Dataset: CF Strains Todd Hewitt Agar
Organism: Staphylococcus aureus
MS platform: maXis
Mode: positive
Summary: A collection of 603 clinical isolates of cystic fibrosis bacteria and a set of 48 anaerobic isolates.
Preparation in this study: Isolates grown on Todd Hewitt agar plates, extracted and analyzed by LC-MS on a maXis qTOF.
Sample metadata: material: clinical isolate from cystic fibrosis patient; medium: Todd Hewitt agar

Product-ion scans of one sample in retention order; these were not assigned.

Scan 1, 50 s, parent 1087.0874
**>40%** 922.0082
**10-40%** 166.0848 / 922.1346 / 923.0071 / 924.0125
**<10%** 167.0878 / 189.0422 / 472.3018 / 744.6980

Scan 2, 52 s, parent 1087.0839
**>40%** 922.0114
**10-40%** 188.0658 / 923.0161
**<10%** 120.0807 / 153.1504 / 166.0838 / 365.1841 / 485.4985 / 561.2202 / 826.2589

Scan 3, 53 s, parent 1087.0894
**>40%** 922.0104
**10-40%** 166.0868 / 923.0112
**<10%** 120.0799 / 167.0855 / 188.0683 / 210.0604 / 353.1410 / 865.3274 / 922.1085 / 922.1232 / 924.0218

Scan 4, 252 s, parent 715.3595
**>40%** 229.1531 / 244.1275 / 440.2485
**10-40%** 120.0626 / 213.1233 / 217.1278 / 226.1311 / 229.1184 / 230.1151 / 263.1375 / 342.1897 / 343.1935 / 344.1989 / 346.1213 / 428.2158 / 441.2489 / 441.2930 / 467.2591 / 509.2610 / 526.2627 / 633.3350 / 694.3994

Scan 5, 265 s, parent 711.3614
**>40%** 428.2129 / 698.3995
**10-40%** 86.0962 / 211.1452 / 229.1577 / 278.1497 / 280.1642 / 323.1664 / 325.1727 / 327.2107 / 383.2253 / 386.2017 / 411.6569 / 429.2186 / 440.2479 / 498.2605 / 548.2938 / 567.8624 / 575.2681 / 593.3112 / 599.3187 / 673.3427

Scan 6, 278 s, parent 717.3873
**>40%** 200.1369 / 245.1121 / 508.2723 / 583.3206 / 584.3267
**10-40%** 183.1118 / 227.1665 / 228.1338 / 229.1535 / 244.1266 / 246.1116 / 295.1921 / 344.1846 / 347.1981 / 360.1873 / 396.1988 / 480.2818 / 570.7690 / 571.3629 / 585.3381 / 607.3421 / 608.3615

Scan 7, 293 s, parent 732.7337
**>40%** 344.1817 / 473.2752
**10-40%** 161.1140 / 199.1081 / 200.1387 / 212.1431 / 227.1120 / 228.1348 / 229.1543 / 340.2251 / 345.1853 / 405.7164 / 453.2421 / 455.2616 / 467.7057 / 481.7738 / 517.3010 / 524.4091 / 583.3165 / 665.6907 / 668.0266 / 730.3591

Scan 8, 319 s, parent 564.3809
**>40%** 564.3890
**10-40%** 101.1108 / 104.0726 / 104.1071 / 129.1233 / 131.0028 / 132.0538 / 158.0129 / 176.0712 / 177.0459 / 201.1248 / 230.1637 / 235.0938 / 308.1430 / 331.0659 / 343.1947 / 357.2680 / 373.1471 / 414.0154 / 434.9804 / 465.2759 / 555.8275

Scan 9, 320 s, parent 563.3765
**>40%** 563.3748
**10-40%** 84.0409 / 123.0256 / 129.1030 / 140.0667 / 178.0073 / 183.1469 / 193.0678 / 228.1204 / 229.1243 / 242.9398 / 262.9236 / 274.9295 / 288.1510 / 321.9028 / 334.0748 / 356.9598 / 420.7408 / 433.8947
**<10%** 212.9571 / 284.1962 / 336.2257

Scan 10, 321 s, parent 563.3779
**>40%** 563.3782
**10-40%** 149.0770 / 348.1881 / 413.0169
**<10%** 86.0981 / 116.0645 / 117.0883 / 120.0822 / 177.0988 / 181.0706 / 273.1525 / 287.0015 / 315.1653 / 342.8522 / 344.1914 / 354.0326 / 357.0313 / 385.9622 / 408.9063 / 420.8837 / 490.2456 / 527.3226

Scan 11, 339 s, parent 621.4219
**>40%** 621.4199
**10-40%** 176.0751 / 189.0943 / 223.0061 / 398.1246 / 500.2349
**<10%** 207.9336 / 266.1278 / 290.1523 / 291.9260 / 323.0489 / 334.2275 / 345.0939 / 346.2138 / 355.1856 / 363.1803 / 376.2602 / 422.9294 / 452.4330 / 459.0194 / 460.9380 / 527.0032

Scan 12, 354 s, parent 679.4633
**>40%** 679.4597
**10-40%** 110.0725 / 136.9251 / 149.0125 / 203.8946 / 222.9530 / 240.1411 / 247.1163 / 250.0751 / 257.1156 / 266.0017 / 322.9886 / 388.9641 / 398.7005 / 425.0176 / 453.1851 / 461.0923 / 487.1613 / 504.1157 / 547.2659 / 548.0800 / 551.1373

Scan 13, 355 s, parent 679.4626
**>40%** 679.4614
**<10%** 86.1000 / 115.9640 / 140.0669 / 235.1245 / 244.1314 / 311.0956 / 342.1793 / 359.0479 / 369.2332 / 397.8117 / 398.8909 / 410.1981 / 448.1012 / 453.1986 / 467.2294 / 479.2429 / 498.9467 / 504.3119 / 515.1689 / 539.0882 / 563.0077

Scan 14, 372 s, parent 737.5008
**>40%** 737.5048
**10-40%** 84.0847 / 184.0574 / 203.0323 / 332.1665 / 393.4697 / 395.2541 / 438.1982 / 475.4118
**<10%** 173.0795 / 206.0731 / 219.1577 / 285.1690 / 300.1140 / 429.9699 / 432.2608 / 437.1902 / 465.1173 / 516.2429 / 602.9948 / 604.0839 / 734.3625

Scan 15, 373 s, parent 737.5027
**>40%** 737.5037
**10-40%** 115.0878 / 437.1930
**<10%** 81.0412 / 86.0944 / 117.0905 / 151.0104 / 161.0183 / 176.1107 / 184.0816 / 299.2536 / 323.0952 / 381.2083 / 406.0811 / 437.2471 / 438.1906 / 466.9110 / 511.2323 / 531.4207 / 610.0003 / 655.0350 / 731.1174

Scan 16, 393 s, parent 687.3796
**>40%** 409.1912
**10-40%** 224.0734 / 335.1478 / 353.1667 / 409.2607 / 410.1915 / 411.1938
**<10%** 282.9814 / 293.0959 / 317.1383 / 326.1437 / 334.1443 / 335.2063 / 336.1569 / 371.1648 / 375.1432 / 389.2228 / 407.4770 / 459.0923 / 501.1251 / 522.9091 / 685.1797

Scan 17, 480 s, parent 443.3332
**>40%** 443.3331
**10-40%** 213.0816 / 262.9361 / 419.2084
**<10%** 140.0642 / 147.1196 / 207.0169 / 225.8648 / 231.0479 / 239.1617 / 250.0272 / 287.3311 / 287.7086 / 310.2048 / 327.2315 / 371.1829 / 377.9659 / 385.1808 / 399.2313 / 419.1677 / 436.0957 / 441.3797

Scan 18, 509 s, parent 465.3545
**>40%** 465.3519
**10-40%** 353.2325
**<10%** 86.0981 / 128.1071 / 151.0667 / 161.9404 / 185.9530 / 257.1727 / 284.2869 / 298.9684 / 311.0779 / 311.3103 / 313.2626 / 328.3205 / 352.3702 / 354.2522 / 354.3283 / 363.9803 / 368.3506 / 399.2719 / 426.4898 / 463.3271

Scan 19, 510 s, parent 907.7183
**>40%** 465.3558
**10-40%** 466.3583 / 467.3535
**<10%** 192.0335 / 242.9369 / 243.2903 / 244.9365 / 245.0329 / 274.9232 / 289.2050 / 314.1957 / 409.3328 / 453.7450 / 465.4409 / 466.4217 / 466.5536 / 496.1219 / 519.2631 / 532.2509 / 573.1089 / 575.3336 / 579.2263

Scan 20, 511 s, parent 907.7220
**>40%** 465.3539
**10-40%** 353.2629 / 466.3580 / 467.3640
**<10%** 213.0239 / 215.0307 / 302.1770 / 315.9493 / 347.9767 / 353.3223 / 404.4084 / 413.8860 / 436.9729 / 464.9030 / 465.4561 / 519.2463 / 535.2498 / 544.3856 / 575.0520 / 581.2660 / 663.4366 / 770.9053

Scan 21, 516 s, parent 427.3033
**>40%** 425.2872 / 427.3014
**10-40%** 87.0599 / 123.1138 / 158.9614 / 164.9315 / 202.1070 / 255.3046 / 286.2408 / 299.2557 / 328.2937 / 369.9283 / 425.1358 / 425.3468 / 425.3776
**<10%** 99.0406 / 171.0091 / 171.1131 / 285.2427 / 300.2723 / 311.2839 / 396.2070

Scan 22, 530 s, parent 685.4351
**>40%** 685.4367
**10-40%** 128.0572 / 205.1030 / 220.0004 / 304.9899 / 320.1437 / 417.2744 / 423.1548 / 549.4700 / 608.4261 / 669.5137
**<10%** 150.0983 / 184.0738 / 223.1519 / 239.8669 / 266.1021 / 330.9252 / 337.1563 / 440.0956 / 540.3676 / 569.8350 / 628.0488

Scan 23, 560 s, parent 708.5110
**>40%** 551.3298 / 607.3887 / 663.4493 / 664.4622
**10-40%** 86.9190 / 137.1343 / 162.0137 / 200.9556 / 282.8271 / 284.8165 / 320.2144 / 391.0049 / 464.4357 / 495.2650 / 551.3931 / 552.3276 / 567.5728 / 571.1256 / 608.3884 / 663.7385 / 706.4446 / 706.5063

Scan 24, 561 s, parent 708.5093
**>40%** 495.2650 / 538.4857 / 551.3279 / 552.3314 / 607.3929 / 663.4588
**10-40%** 117.0927 / 121.1018 / 139.0875 / 174.0486 / 186.8949 / 219.2079 / 269.0123 / 284.8157 / 340.3288 / 496.2735 / 537.4971 / 564.5060 / 565.5955 / 608.3885 / 664.4587 / 705.5300

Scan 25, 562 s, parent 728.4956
**>40%** 685.4373 / 686.4391
**10-40%** 687.4400 / 728.4991
**<10%** 80.9464 / 117.0920 / 149.1305 / 190.9003 / 195.0019 / 315.2892 / 487.1654 / 502.3271 / 537.4922 / 562.8095 / 562.9369 / 592.5589 / 640.1980 / 660.9458 / 685.2784 / 688.4384 / 696.2556 / 703.4464

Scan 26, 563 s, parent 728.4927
**>40%** 685.4364 / 686.4400
**10-40%** 687.4351
**<10%** 89.0580 / 186.1207 / 188.1010 / 200.1171 / 215.1506 / 273.1925 / 284.8339 / 365.7770 / 438.8457 / 450.7821 / 456.8422 / 488.1713 / 591.5190 / 683.1316 / 684.2336 / 685.5214 / 686.5964 / 688.4510 / 728.4967

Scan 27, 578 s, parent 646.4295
**>40%** 646.4282
**10-40%** 234.1470 / 280.1552 / 534.3026 / 586.4044 / 587.4201 / 644.4095
**<10%** 118.0995 / 188.1402 / 205.0841 / 207.1369 / 216.1341 / 262.1420 / 283.1126 / 293.1843 / 391.2136 / 459.2710 / 473.2658 / 474.2877 / 584.3926 / 588.4053 / 590.3979

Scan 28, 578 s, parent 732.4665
**>40%** 195.0046 / 672.4455 / 732.4673
**10-40%** 95.0847 / 113.1322 / 117.0878 / 185.0757 / 263.0915 / 285.0383 / 304.1568 / 306.1687 / 307.1755 / 537.4830 / 537.5291 / 538.4997 / 591.5355 / 592.5315 / 620.3997 / 670.4540 / 673.4388 / 688.4424 / 730.4641

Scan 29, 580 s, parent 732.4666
**>40%** 195.0009 / 732.4657
**10-40%** 108.0896 / 113.1321 / 133.0848 / 175.1306 / 203.1088 / 204.1528 / 242.1443 / 304.1569 / 306.1710 / 334.2313 / 367.2416 / 371.1798 / 522.6268 / 537.5335 / 561.0233 / 591.5617 / 612.4127 / 672.4436 / 687.4349 / 688.4404

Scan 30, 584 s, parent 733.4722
**>40%** 673.4554 / 733.4692
**10-40%** 81.0680 / 110.8621 / 117.0915 / 157.1271 / 184.0736 / 195.0020 / 234.1498 / 238.2990 / 260.1684 / 276.1638 / 294.2914 / 302.1320 / 348.1770 / 366.2022 / 447.2343 / 560.3995 / 561.3904 / 563.5013 / 568.7291 / 731.4609

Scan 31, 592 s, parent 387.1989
**>40%** 149.0229
**10-40%** 387.1956
**<10%** 95.9238 / 121.0247 / 121.0622 / 150.0274 / 161.0938 / 167.0316 / 180.1541 / 184.8862 / 235.0997 / 259.0631 / 284.1491 / 324.3275 / 324.3791 / 325.3322 / 341.1974 / 385.2592 / 385.2866 / 385.3334

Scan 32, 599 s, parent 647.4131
**>40%** 263.1297 / 647.4169
**10-40%** 115.0686 / 137.0691 / 154.0868 / 158.1253 / 165.1102 / 179.1028 / 196.8650 / 215.1617 / 236.1311 / 273.2082 / 281.1371 / 308.8342 / 312.1550 / 312.9528 / 371.1565 / 372.2488 / 477.3119 / 479.0551 / 486.3226 / 645.4832

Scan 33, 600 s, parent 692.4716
**>40%** 632.4443 / 689.5183 / 690.5216 / 692.4727
**10-40%** 108.0812 / 166.0849 / 175.0280 / 184.8970 / 190.9014 / 199.9901 / 306.2091 / 340.2032 / 342.7821 / 362.9149 / 366.1450 / 387.2285 / 388.3324 / 581.3423 / 610.4704 / 633.4390 / 689.4341 / 690.4594

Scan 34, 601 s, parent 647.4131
**>40%** 645.4883
**10-40%** 176.0671 / 233.1137 / 398.9779 / 588.4003 / 647.4193
**<10%** 108.0834 / 140.9627 / 165.9211 / 181.0840 / 184.8917 / 199.1253 / 242.8470 / 282.2391 / 305.1493 / 371.2276 / 376.1715 / 390.1839 / 435.2749 / 521.2732 / 643.7283 / 644.0108

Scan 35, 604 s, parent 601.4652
**>40%** 601.4651
**10-40%** 133.0862 / 184.8852 / 197.9601 / 208.9584 / 263.1237 / 264.2600 / 284.8134 / 306.2582 / 322.6919 / 554.4648 / 598.3713
**<10%** 248.0294 / 249.1955 / 264.1889 / 286.9714 / 345.0203 / 353.8870 / 372.1765 / 373.7851 / 402.7753 / 424.8780

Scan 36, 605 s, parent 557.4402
**>40%** 557.4409
**<10%** 86.0926 / 120.0801 / 156.8557 / 158.9591 / 166.9805 / 175.0257 / 184.8798 / 231.0968 / 236.9876 / 268.8265 / 283.2690 / 312.2538 / 340.7136 / 351.9749 / 411.3504 / 436.4955 / 527.4418 / 553.9174 / 554.3713 / 554.9003 / 555.3707

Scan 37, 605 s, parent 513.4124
**>40%** 513.4133
**<10%** 82.9402 / 158.9691 / 162.9083 / 184.8924 / 193.0459 / 210.2536 / 283.2623 / 295.0833 / 306.0774 / 355.1110 / 359.2437 / 365.7347 / 383.9889 / 397.8077 / 401.2154 / 427.2539 / 429.2080 / 453.0340 / 456.3405 / 467.4443 / 493.0760

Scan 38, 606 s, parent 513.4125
**>40%** 513.4129
**<10%** 157.0824 / 194.9926 / 217.2580 / 239.8300 / 271.3325 / 280.8252 / 283.2624 / 337.3499 / 342.6945 / 367.2725 / 369.3250 / 371.1841 / 373.2782 / 410.1178 / 451.7193 / 457.0161 / 470.7642 / 472.6726 / 474.3770 / 497.7975 / 511.3050

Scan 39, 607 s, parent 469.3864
**>40%** 469.3866
**<10%** 112.0775 / 117.0735 / 153.0475 / 209.8849 / 269.0027 / 313.7944 / 352.7438 / 372.6984 / 378.8372 / 381.8573 / 383.3311 / 391.1903 / 400.2421 / 411.1168 / 452.6662 / 464.9807 / 465.2851 / 466.3664 / 466.5209 / 467.3235 / 467.5434

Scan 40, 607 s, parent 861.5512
**>40%** 415.1744 / 471.2381 / 527.3005
**10-40%** 416.1784 / 472.2433 / 528.3048 / 563.2281 / 581.2385 / 583.2406 / 583.3718 / 619.2923 / 637.2991 / 638.3090 / 675.3494 / 676.3593 / 731.4103 / 732.4139 / 861.5536
**<10%** 267.1235 / 323.1982 / 843.5457 / 859.5565

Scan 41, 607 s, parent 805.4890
**>40%** 415.1741 / 471.2365 / 527.2989
**10-40%** 149.0583 / 163.1171 / 186.1212 / 205.1256 / 407.2122 / 415.2621 / 416.1783 / 448.4002 / 471.2851 / 472.2371 / 528.3148 / 563.2188 / 619.2909 / 620.1328 / 637.3022 / 675.3430 / 676.3658 / 732.4279 / 803.5486

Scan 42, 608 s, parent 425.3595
**>40%** 425.3601
**<10%** 104.0585 / 121.0144 / 135.0081 / 185.8853 / 203.0609 / 228.2319 / 232.1346 / 244.8495 / 267.2611 / 270.2725 / 282.3130 / 306.7874 / 306.8919 / 306.9546 / 343.1288 / 354.9501 / 379.2629 / 381.3020 / 385.1703 / 407.2644 / 422.2067

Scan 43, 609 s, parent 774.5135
**>40%** 774.5146
**10-40%** 714.4857 / 772.4903
**<10%** 86.0962 / 189.0779 / 194.9995 / 211.2259 / 221.1398 / 244.1063 / 288.1569 / 315.1053 / 335.1698 / 459.3516 / 547.2744 / 603.3608 / 629.3938 / 648.9591 / 660.3750 / 713.4974 / 717.4429 / 771.4828 / 772.0150

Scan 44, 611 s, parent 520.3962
**>40%** 250.1417
**10-40%** 84.9159 / 125.1335 / 142.0545 / 147.0737 / 152.1040 / 155.0876 / 163.1096 / 164.1153 / 184.8887 / 190.1254 / 191.0508 / 196.1485 / 199.1333 / 250.1812 / 251.1508 / 278.1402 / 296.1452 / 304.2325 / 517.2892 / 517.3019 / 520.3984

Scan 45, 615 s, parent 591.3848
**>40%** 591.3851
**10-40%** 77.0401 / 178.0842 / 191.1059 / 193.0476 / 195.0754 / 207.1371 / 211.0581 / 213.0748 / 213.1015 / 252.8674 / 307.1070 / 309.2078 / 318.1789 / 320.8724 / 418.2769 / 471.3064 / 531.3610 / 533.3823 / 552.3463 / 588.5440 / 589.3544

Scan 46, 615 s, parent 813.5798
**>40%** 117.0898 / 132.1015 / 175.1329 / 186.1204 / 200.1192 / 215.1391 / 233.1742 / 244.1650 / 256.1626 / 273.1835 / 302.2041 / 360.2458 / 601.9348 / 728.4741 / 809.1934
**10-40%** 185.1104 / 229.1451 / 235.1651 / 292.2075 / 541.7025 / 604.4127 / 727.0208

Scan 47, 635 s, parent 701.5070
**>40%** 701.5070
**10-40%** 119.0844 / 159.1420 / 162.0441 / 175.1281 / 176.0633 / 186.1210 / 309.3097 / 444.3215 / 487.3198 / 559.5117 / 561.5270 / 589.3745 / 624.9830 / 653.5148 / 660.4190 / 698.5650 / 698.6754 / 698.9570 / 699.4440 / 699.4868 / 699.6478

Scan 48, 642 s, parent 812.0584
**>40%** 87.0434 / 145.0858 / 200.1190 / 203.1269 / 229.1389 / 233.1673 / 258.1615 / 261.1665 / 306.1680 / 808.5576 / 812.0483
**10-40%** 206.1433 / 251.1829 / 287.1774 / 293.2015 / 316.1995 / 319.2161 / 325.6988 / 403.7736 / 445.2444 / 641.8391 / 809.6045

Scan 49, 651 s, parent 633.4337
**>40%** 633.4368
**10-40%** 59.0610 / 90.9741 / 226.9483 / 259.9604 / 371.1544 / 521.3083 / 522.3094 / 573.3474 / 586.4064 / 631.4003 / 631.5212
**<10%** 87.0452 / 151.0717 / 175.0284 / 176.1426 / 190.0444 / 204.0536 / 206.8930 / 254.1152 / 426.6873 / 537.2115

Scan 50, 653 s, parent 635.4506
**>40%** 633.4321 / 635.4479
**10-40%** 327.3403 / 521.3037 / 524.3281
**<10%** 90.9743 / 115.0780 / 154.0849 / 158.9621 / 216.9273 / 238.9521 / 244.2841 / 283.2648 / 284.8141 / 315.1239 / 343.2325 / 398.9830 / 409.1948 / 573.1816 / 609.9138 / 617.2065 / 631.5771

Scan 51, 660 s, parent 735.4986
**>40%** 733.4802 / 735.4968
**10-40%** 151.1424 / 193.0858 / 221.0785 / 229.0132 / 239.0949 / 305.1945 / 564.3668 / 568.1938 / 623.5081 / 731.5191 / 733.5399
**<10%** 132.9921 / 158.9766 / 172.0298 / 191.0706 / 255.0771 / 257.0962 / 442.1245 / 629.2845 / 653.0172

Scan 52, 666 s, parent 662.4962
**>40%** 662.4991
**10-40%** 132.0997 / 175.1494 / 184.8885 / 192.0447 / 243.9390 / 261.0674 / 283.2658 / 294.9435 / 377.2061 / 401.0778 / 420.3112 / 421.3820 / 435.1925 / 438.2449 / 443.2123 / 457.4243 / 467.2125 / 511.5668 / 550.3850 / 574.3761 / 660.5528

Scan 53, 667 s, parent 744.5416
**>40%** 744.5443
**10-40%** 115.0754 / 120.9796 / 218.9229 / 225.0927 / 226.2185 / 226.9636 / 229.1672 / 277.0705 / 282.8916 / 343.1257 / 430.7134 / 474.9538 / 551.5022 / 589.3137 / 741.5415 / 742.5299
**<10%** 140.0248 / 183.0749 / 355.2728 / 409.2493 / 627.4024

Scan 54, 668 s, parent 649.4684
**>40%** 649.4658
**10-40%** 90.9770 / 193.0497 / 213.0764 / 490.3460 / 535.3294 / 537.3451 / 647.4509
**<10%** 123.0791 / 157.0007 / 167.0709 / 183.0685 / 209.9805 / 214.0764 / 227.2126 / 277.2264 / 324.0443 / 350.7985 / 475.3209 / 529.9759 / 538.3489 / 646.4294

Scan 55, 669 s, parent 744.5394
**>40%** 744.5437
**10-40%** 120.9666 / 132.1046 / 177.0704 / 195.0037 / 198.1203 / 213.0103 / 216.9188 / 216.9891 / 218.1474 / 226.9280 / 274.9308 / 312.1599 / 371.2387 / 401.2501 / 462.3238 / 551.5170 / 607.3970 / 631.4130 / 632.4017 / 664.5151 / 742.5201

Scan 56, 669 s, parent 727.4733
**>40%** 163.8235 / 193.8539 / 247.8362 / 294.1334 / 422.8790 / 554.4012 / 685.4377 / 719.9988 / 727.4698
**10-40%** 158.9621 / 161.0795 / 244.1664 / 251.1836 / 255.2422 / 259.1700 / 261.1902 / 300.8975 / 390.9830 / 511.3559 / 661.4388 / 686.4781 / 725.4768

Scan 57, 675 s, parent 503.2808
**>40%** 503.2812
**10-40%** 90.9815 / 107.9613 / 130.9889 / 137.0713 / 142.9373 / 172.0269 / 175.0305 / 176.0662 / 181.9541 / 206.8997 / 206.9627 / 213.0166 / 230.8908 / 230.9392 / 232.9828 / 247.1968 / 283.2650 / 458.2907 / 501.2974 / 501.3531 / 501.3882

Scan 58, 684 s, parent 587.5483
**>40%** 587.5530
**10-40%** 106.8716 / 175.0379 / 176.0633 / 226.9442 / 387.1741 / 460.3281 / 522.1634 / 551.4589 / 585.4819
**<10%** 118.0865 / 184.8837 / 208.9210 / 225.8802 / 254.9872 / 303.8762 / 337.2035 / 362.9797 / 406.8389 / 438.4495 / 555.3638 / 573.3611

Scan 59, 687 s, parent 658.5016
**>40%** 658.5023
**10-40%** 546.3781
**<10%** 162.0488 / 162.9970 / 176.0694 / 179.0699 / 186.1238 / 216.9231 / 225.0730 / 226.9541 / 388.2388 / 389.1167 / 433.2318 / 434.2523 / 435.2513 / 544.3622 / 547.3745 / 548.3823 / 549.3422 / 601.4465 / 641.9594 / 656.4800

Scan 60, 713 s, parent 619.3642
**>40%** 619.3655
**10-40%** 140.0693 / 176.0645 / 177.1307 / 182.8191 / 275.0650 / 282.8141 / 284.8102 / 291.0065 / 297.1975 / 302.1738 / 310.3142 / 331.0807 / 351.2555 / 371.1686 / 372.8058 / 375.1662 / 594.9432 / 616.6170 / 617.4603 / 617.5510 / 617.6114
